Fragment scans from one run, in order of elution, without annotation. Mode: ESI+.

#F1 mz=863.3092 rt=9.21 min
242.2839 [0.640]; 243.2860 [0.132]; 245.2997 [0.060]; 428.9441 [0.056]; 462.8861 [0.054]
540.0070 [0.077]; 541.9192 [0.054]; 558.0253 [0.061]; 622.0295 [1.000]; 623.0350 [0.305]

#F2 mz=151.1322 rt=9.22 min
108.0787 [0.017]; 118.0627 [0.024]; 119.0685 [0.025]; 120.0806 [0.102]; 122.1007 [0.017]
134.0965 [0.260]; 135.1043 [1.000]; 136.1072 [0.123]; 137.1061 [0.021]; 151.1308 [0.219]

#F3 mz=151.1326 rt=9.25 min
91.0557 [0.040]; 106.0641 [0.025]; 108.0793 [0.030]; 119.0734 [0.034]; 120.0809 [0.104]
121.0848 [0.046]; 134.0971 [0.404]; 135.1046 [1.000]; 136.1071 [0.175]; 151.1300 [0.235]

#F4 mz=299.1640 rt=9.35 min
149.1308 [0.139]; 193.9621 [0.156]; 239.1432 [0.146]; 240.0972 [0.144]; 247.0983 [0.178]
252.1481 [0.173]; 258.2815 [0.243]; 260.2838 [0.168]; 288.0205 [0.149]; 299.1600 [1.000]

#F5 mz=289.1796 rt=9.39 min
118.0023 [0.092]; 142.9574 [0.111]; 144.0827 [0.116]; 200.9816 [0.097]; 249.0168 [0.108]
262.9719 [0.093]; 269.1787 [0.093]; 269.2212 [0.125]; 287.3117 [0.254]; 289.1756 [1.000]

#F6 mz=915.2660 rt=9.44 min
226.9514 [0.028]; 294.2399 [1.000]; 295.2434 [0.202]; 296.2430 [0.030]; 310.9718 [0.032]
533.8881 [0.030]; 644.0081 [0.151]; 645.0097 [0.075]; 731.7836 [0.028]; 846.5242 [0.030]

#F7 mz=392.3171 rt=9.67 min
256.0951 [0.141]; 277.0029 [0.179]; 283.0439 [0.124]; 293.9449 [0.136]; 324.2397 [0.122]
326.0161 [0.158]; 329.9916 [0.122]; 348.9955 [0.122]; 355.9225 [0.130]; 392.3133 [1.000]

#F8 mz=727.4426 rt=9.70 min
133.0851 [0.258]; 315.0049 [0.247]; 365.1329 [0.487]; 388.1960 [0.477]; 388.2812 [0.226]
437.3069 [0.233]; 574.3488 [0.240]; 589.5373 [0.312]; 689.9391 [0.237]; 727.4367 [1.000]

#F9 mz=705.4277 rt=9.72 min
184.0715 [0.071]; 365.1348 [1.000]; 365.4355 [0.031]; 366.1375 [0.119]; 492.1471 [0.030]
644.0115 [0.067]; 661.8956 [0.053]; 703.4427 [0.040]; 703.5919 [0.033]; 705.4204 [0.151]

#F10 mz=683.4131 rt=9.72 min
221.1458 [0.172]; 317.2468 [0.190]; 339.1833 [0.162]; 341.2090 [0.702]; 365.1365 [1.000]
366.1288 [0.250]; 394.3262 [0.156]; 681.0031 [0.172]; 681.9071 [0.147]; 683.4092 [0.754]

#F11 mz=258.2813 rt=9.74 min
132.9315 [0.109]; 178.8978 [0.110]; 184.9886 [0.071]; 210.9578 [0.090]; 235.0760 [0.075]
236.0168 [0.078]; 241.1380 [0.068]; 254.9530 [0.076]; 256.3020 [0.391]; 258.2797 [1.000]

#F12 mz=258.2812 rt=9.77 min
131.1045 [0.066]; 153.1286 [0.109]; 165.9922 [0.062]; 175.9870 [0.056]; 198.0862 [0.077]
198.9723 [0.059]; 215.1553 [0.060]; 240.2610 [0.057]; 256.2996 [0.380]; 258.2790 [1.000]

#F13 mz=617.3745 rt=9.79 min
313.2009 [0.165]; 421.7533 [0.171]; 534.6748 [0.214]; 540.0121 [0.305]; 553.8212 [0.182]
557.0609 [0.208]; 557.1597 [0.245]; 584.4418 [0.168]; 600.6852 [0.262]; 617.3728 [1.000]

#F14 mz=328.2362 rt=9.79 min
121.0110 [0.417]; 137.0065 [0.386]; 212.9452 [0.350]; 246.8921 [0.350]; 265.9397 [0.368]
286.3042 [0.632]; 304.1868 [0.350]; 312.1697 [0.350]; 326.2136 [0.607]; 328.2314 [1.000]

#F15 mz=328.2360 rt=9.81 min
145.1046 [0.580]; 227.8877 [0.370]; 243.0483 [0.442]; 248.0003 [0.392]; 280.9449 [0.414]
285.2888 [0.735]; 286.3075 [0.542]; 317.1721 [0.353]; 326.2197 [0.409]; 328.2344 [1.000]

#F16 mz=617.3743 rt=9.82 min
327.2296 [0.637]; 387.9360 [0.696]; 415.9761 [0.608]; 435.1450 [0.774]; 478.9795 [0.617]
529.8216 [0.686]; 540.0163 [1.000]; 558.0113 [0.637]; 579.1613 [0.647]; 614.7013 [0.657]

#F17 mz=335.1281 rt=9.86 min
211.9242 [0.073]; 273.1475 [0.079]; 279.8387 [0.092]; 284.0190 [0.114]; 294.9112 [0.079]
295.2052 [0.079]; 311.9369 [0.096]; 315.2259 [0.089]; 321.3255 [0.086]; 335.1256 [1.000]

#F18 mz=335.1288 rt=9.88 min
132.9085 [0.076]; 153.0621 [0.078]; 184.9479 [0.095]; 194.9669 [0.076]; 202.9161 [0.088]
258.9404 [0.078]; 303.1360 [0.099]; 311.2035 [0.089]; 333.3430 [0.135]; 335.1262 [1.000]

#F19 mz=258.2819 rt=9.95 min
118.9425 [0.922]; 131.0817 [0.703]; 141.9006 [0.719]; 176.9520 [1.000]; 181.0658 [0.953]
192.9963 [0.688]; 206.9647 [0.735]; 227.1345 [0.688]; 232.9814 [0.891]; 256.3038 [0.703]

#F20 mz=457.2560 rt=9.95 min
108.0416 [0.103]; 178.1179 [0.147]; 214.1057 [0.104]; 221.1739 [0.147]; 285.1388 [0.300]
329.1606 [0.113]; 347.8661 [0.101]; 392.3153 [0.119]; 422.9725 [0.137]; 457.2519 [1.000]

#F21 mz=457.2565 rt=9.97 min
150.0901 [0.118]; 159.1189 [0.068]; 164.1064 [0.115]; 192.1345 [0.098]; 221.1774 [0.160]
236.1620 [0.188]; 270.1169 [0.074]; 285.1366 [0.302]; 286.1410 [0.085]; 457.2513 [1.000]

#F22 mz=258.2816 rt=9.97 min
172.1143 [0.066]; 207.9336 [0.072]; 214.1989 [0.069]; 214.9219 [0.061]; 214.9715 [0.083]
217.0746 [0.081]; 219.1143 [0.073]; 240.2766 [0.079]; 252.1359 [0.065]; 258.2789 [1.000]

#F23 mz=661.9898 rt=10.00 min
177.1161 [0.146]; 323.2014 [0.129]; 364.2951 [0.148]; 393.9688 [0.172]; 531.2386 [0.132]
619.0616 [0.132]; 623.1237 [0.129]; 643.3759 [0.127]; 659.9849 [1.000]; 661.9870 [0.167]

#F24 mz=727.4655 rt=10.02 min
184.0721 [0.060]; 280.1484 [0.056]; 311.1159 [0.052]; 357.1813 [0.051]; 419.1782 [0.083]
420.1909 [0.068]; 632.2830 [0.049]; 644.0240 [0.073]; 647.9117 [0.050]; 727.4592 [1.000]

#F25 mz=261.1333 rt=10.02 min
136.9308 [0.092]; 170.9960 [0.065]; 172.0908 [0.082]; 201.8828 [0.061]; 210.9693 [0.069]
217.9316 [0.067]; 220.1052 [0.113]; 238.1403 [0.076]; 259.2791 [0.092]; 261.1313 [1.000]

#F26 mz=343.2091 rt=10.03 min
163.0728 [0.487]; 174.1844 [0.363]; 233.9636 [0.438]; 277.9443 [0.475]; 310.3126 [0.487]
316.3931 [0.394]; 327.2281 [0.325]; 341.1323 [0.412]; 341.2112 [0.481]; 343.2078 [1.000]

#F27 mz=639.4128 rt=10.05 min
289.1568 [0.044]; 327.2294 [0.104]; 333.1660 [0.041]; 334.9411 [0.044]; 337.1028 [0.044]
375.1877 [0.046]; 390.9013 [0.043]; 469.0900 [0.049]; 554.3136 [0.049]; 639.4068 [1.000]

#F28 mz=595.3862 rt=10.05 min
135.0023 [0.060]; 210.1289 [0.051]; 232.0921 [0.056]; 290.1323 [0.050]; 293.2151 [0.068]
312.1944 [0.054]; 315.1729 [0.049]; 472.1813 [0.060]; 593.4445 [0.059]; 595.3798 [1.000]

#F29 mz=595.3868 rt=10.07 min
127.0437 [0.039]; 212.1618 [0.041]; 308.2575 [0.171]; 327.2272 [0.039]; 458.1416 [0.040]
469.2796 [0.053]; 510.2980 [0.050]; 552.0664 [0.039]; 565.2371 [0.044]; 595.3804 [1.000]

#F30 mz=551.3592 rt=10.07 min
155.0679 [0.065]; 200.0939 [0.061]; 259.1263 [0.060]; 346.2309 [0.061]; 388.8971 [0.065]
457.4177 [0.063]; 460.7139 [0.064]; 465.2438 [0.077]; 476.5201 [0.060]; 551.3533 [1.000]

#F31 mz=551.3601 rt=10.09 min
162.0518 [0.044]; 215.0872 [0.044]; 271.1382 [0.041]; 275.1345 [0.041]; 287.1434 [0.053]
306.1860 [0.039]; 465.2460 [0.079]; 466.2490 [0.041]; 466.8685 [0.039]; 551.3527 [1.000]

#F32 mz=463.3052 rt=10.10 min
142.0618 [0.086]; 171.0610 [0.094]; 199.0936 [0.083]; 215.0852 [0.089]; 260.0947 [0.094]
284.1129 [0.095]; 325.7213 [0.092]; 378.2101 [0.086]; 419.0684 [0.091]; 463.2989 [1.000]

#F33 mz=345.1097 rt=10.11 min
156.1407 [0.096]; 210.8709 [0.071]; 236.9011 [0.073]; 245.2251 [0.070]; 287.3107 [0.071]
291.9079 [0.062]; 343.1715 [0.063]; 343.2219 [0.084]; 343.3748 [0.134]; 345.1062 [1.000]

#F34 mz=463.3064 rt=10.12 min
139.0464 [0.073]; 167.9827 [0.077]; 263.1075 [0.076]; 333.0026 [0.083]; 358.8908 [0.089]
378.1946 [0.073]; 406.6503 [0.073]; 420.1908 [0.071]; 461.3377 [0.073]; 463.3028 [1.000]

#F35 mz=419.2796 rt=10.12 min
169.9955 [0.072]; 250.9016 [0.068]; 271.2365 [0.059]; 296.9928 [0.067]; 313.2027 [0.060]
345.0950 [0.071]; 371.0493 [0.065]; 371.4174 [0.079]; 374.0994 [0.068]; 419.2756 [1.000]

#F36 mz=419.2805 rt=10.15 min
219.0376 [0.064]; 260.0562 [0.065]; 275.2071 [0.056]; 340.2139 [0.064]; 347.1648 [0.075]
360.9259 [0.069]; 401.1787 [0.058]; 409.7021 [0.074]; 417.2574 [0.057]; 419.2762 [1.000]

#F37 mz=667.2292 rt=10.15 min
156.1366 [0.154]; 184.0694 [0.110]; 341.2167 [0.097]; 343.2180 [0.120]; 345.1067 [1.000]
346.1104 [0.487]; 347.1068 [0.260]; 363.1199 [0.095]; 365.1349 [0.075]; 532.2296 [0.101]

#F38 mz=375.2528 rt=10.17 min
136.9308 [0.100]; 195.9854 [0.095]; 222.9785 [0.093]; 226.9215 [0.098]; 236.8981 [0.148]
258.9502 [0.110]; 309.9127 [0.097]; 326.3419 [0.100]; 332.6505 [0.110]; 375.2512 [1.000]

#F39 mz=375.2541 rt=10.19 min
293.9449 [0.073]; 299.2161 [0.069]; 311.9555 [0.065]; 315.1942 [0.076]; 332.2441 [0.063]
336.1041 [0.065]; 337.1447 [0.098]; 369.2537 [0.065]; 369.9309 [0.069]; 375.2504 [1.000]

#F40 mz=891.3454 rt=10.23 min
202.9984 [0.065]; 270.3139 [0.474]; 271.3198 [0.203]; 272.2962 [0.050]; 622.0278 [1.000]
623.0291 [0.231]; 624.0313 [0.051]; 661.7073 [0.052]; 725.8254 [0.049]; 818.3381 [0.051]

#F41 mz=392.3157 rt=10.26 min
95.0486 [0.135]; 194.9447 [0.130]; 220.9326 [0.139]; 247.9283 [0.148]; 252.9548 [0.159]
296.1394 [0.148]; 333.7620 [0.135]; 341.1211 [0.137]; 349.0064 [0.166]; 392.3105 [1.000]

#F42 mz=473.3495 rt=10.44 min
134.9955 [0.800]; 173.0800 [0.872]; 174.0519 [1.000]; 261.9952 [0.771]; 291.1334 [0.800]
359.9135 [0.943]; 364.7663 [0.957]; 417.2577 [0.771]; 462.2490 [0.829]; 469.4050 [0.857]

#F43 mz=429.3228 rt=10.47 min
163.9576 [0.108]; 228.0924 [0.133]; 297.0754 [0.154]; 321.9362 [0.112]; 339.2274 [0.135]
341.2464 [0.114]; 372.2083 [0.127]; 388.9407 [0.137]; 426.8120 [0.137]; 429.3180 [1.000]

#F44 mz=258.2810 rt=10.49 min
149.0436 [0.111]; 153.1288 [0.095]; 155.0780 [0.101]; 185.9237 [0.063]; 234.9389 [0.067]
234.9816 [0.085]; 239.1335 [0.108]; 246.1269 [0.074]; 246.9987 [0.065]; 258.2789 [1.000]

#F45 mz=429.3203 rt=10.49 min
194.9172 [0.116]; 212.1534 [0.112]; 264.0610 [0.120]; 283.1044 [0.112]; 310.2777 [0.106]
311.2909 [0.110]; 367.9586 [0.126]; 383.2314 [0.110]; 386.9259 [0.112]; 429.3169 [1.000]

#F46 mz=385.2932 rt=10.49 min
119.0880 [0.156]; 139.0348 [0.152]; 144.9897 [0.177]; 180.9507 [0.143]; 202.9646 [0.156]
327.2275 [0.281]; 346.1128 [0.143]; 351.0174 [0.174]; 361.0170 [0.149]; 385.2949 [1.000]

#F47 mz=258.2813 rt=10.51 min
151.1453 [0.128]; 166.9450 [0.125]; 197.1295 [0.113]; 211.9244 [0.135]; 228.0143 [0.161]
235.1250 [0.135]; 244.0861 [0.151]; 254.9817 [0.140]; 256.2598 [0.291]; 258.2788 [1.000]

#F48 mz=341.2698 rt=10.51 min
153.0992 [0.155]; 173.0452 [0.135]; 185.0401 [0.110]; 255.1375 [0.106]; 275.1215 [0.124]
290.9297 [0.140]; 300.7398 [0.119]; 326.3104 [0.119]; 339.2898 [0.108]; 341.2659 [1.000]

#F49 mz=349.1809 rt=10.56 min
172.1207 [0.097]; 184.0128 [0.093]; 184.0722 [0.093]; 220.9298 [0.095]; 236.9227 [0.086]
239.8726 [0.119]; 240.9248 [0.078]; 302.9076 [0.117]; 305.2084 [0.090]; 349.1782 [1.000]

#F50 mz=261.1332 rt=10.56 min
134.9978 [0.074]; 194.9365 [0.056]; 219.1644 [0.073]; 222.1794 [0.074]; 238.9365 [0.060]
246.1080 [0.087]; 255.1247 [0.071]; 259.1360 [0.080]; 259.2810 [0.124]; 261.1301 [1.000]

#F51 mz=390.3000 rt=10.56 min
106.0812 [0.077]; 182.0312 [0.107]; 184.0803 [0.080]; 298.0881 [0.077]; 300.3533 [0.104]
370.9729 [0.080]; 371.7584 [0.087]; 374.1651 [0.104]; 381.2702 [0.075]; 390.2977 [1.000]

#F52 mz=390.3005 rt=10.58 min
134.9261 [0.066]; 184.0749 [0.066]; 289.9325 [0.074]; 321.1153 [0.059]; 327.9811 [0.080]
347.0575 [0.067]; 348.6647 [0.083]; 365.1579 [0.072]; 372.2783 [0.069]; 390.2974 [1.000]

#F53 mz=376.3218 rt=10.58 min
233.0726 [0.133]; 250.9081 [0.102]; 283.0875 [0.106]; 310.9406 [0.123]; 311.9099 [0.100]
334.9850 [0.110]; 344.8513 [0.144]; 359.3039 [0.098]; 374.3769 [0.102]; 376.3174 [1.000]

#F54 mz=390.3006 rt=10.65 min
135.0048 [0.105]; 147.0749 [0.096]; 181.0847 [0.100]; 184.0723 [0.102]; 295.9892 [0.096]
313.2296 [0.102]; 345.9686 [0.107]; 367.8900 [0.102]; 381.2939 [0.097]; 390.3000 [1.000]

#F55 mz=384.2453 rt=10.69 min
308.2275 [0.441]; 322.2677 [0.235]; 323.2729 [0.476]; 326.2382 [0.335]; 344.2444 [0.339]
345.2479 [0.241]; 356.2516 [0.435]; 362.2635 [0.399]; 382.2722 [0.256]; 384.2430 [1.000]

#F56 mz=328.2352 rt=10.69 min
135.1181 [0.176]; 217.0630 [0.214]; 236.1485 [0.179]; 253.2117 [0.176]; 280.9488 [0.227]
284.2844 [0.243]; 286.3073 [0.617]; 319.2618 [0.246]; 320.2780 [0.211]; 328.2349 [1.000]

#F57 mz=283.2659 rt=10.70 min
115.0614 [0.166]; 159.1165 [0.129]; 163.1407 [0.201]; 168.9206 [0.117]; 170.0269 [0.120]
175.1144 [0.140]; 215.1964 [0.149]; 238.2450 [0.135]; 259.0050 [0.138]; 283.2646 [1.000]

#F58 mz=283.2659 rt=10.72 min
109.0972 [0.164]; 110.0931 [0.228]; 167.1355 [0.202]; 201.1259 [0.131]; 213.1664 [0.220]
238.2574 [0.205]; 244.2573 [0.153]; 247.2398 [0.231]; 262.9789 [0.168]; 283.2658 [1.000]

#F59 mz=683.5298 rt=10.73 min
326.2358 [0.088]; 338.2381 [1.000]; 339.2371 [0.136]; 356.2463 [0.408]; 357.2493 [0.141]
384.2398 [0.257]; 386.2450 [0.123]; 402.2554 [0.111]; 637.5205 [0.202]; 683.5203 [0.483]

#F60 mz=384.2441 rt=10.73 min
308.2248 [0.249]; 322.2702 [0.156]; 323.2768 [0.298]; 324.2754 [0.159]; 326.2393 [0.401]
327.2286 [0.159]; 332.2521 [0.165]; 344.2422 [0.139]; 382.2748 [0.148]; 384.2423 [1.000]

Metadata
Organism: Veillonella oral taxon 158
MS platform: maXis
Material: biofilm extract
Data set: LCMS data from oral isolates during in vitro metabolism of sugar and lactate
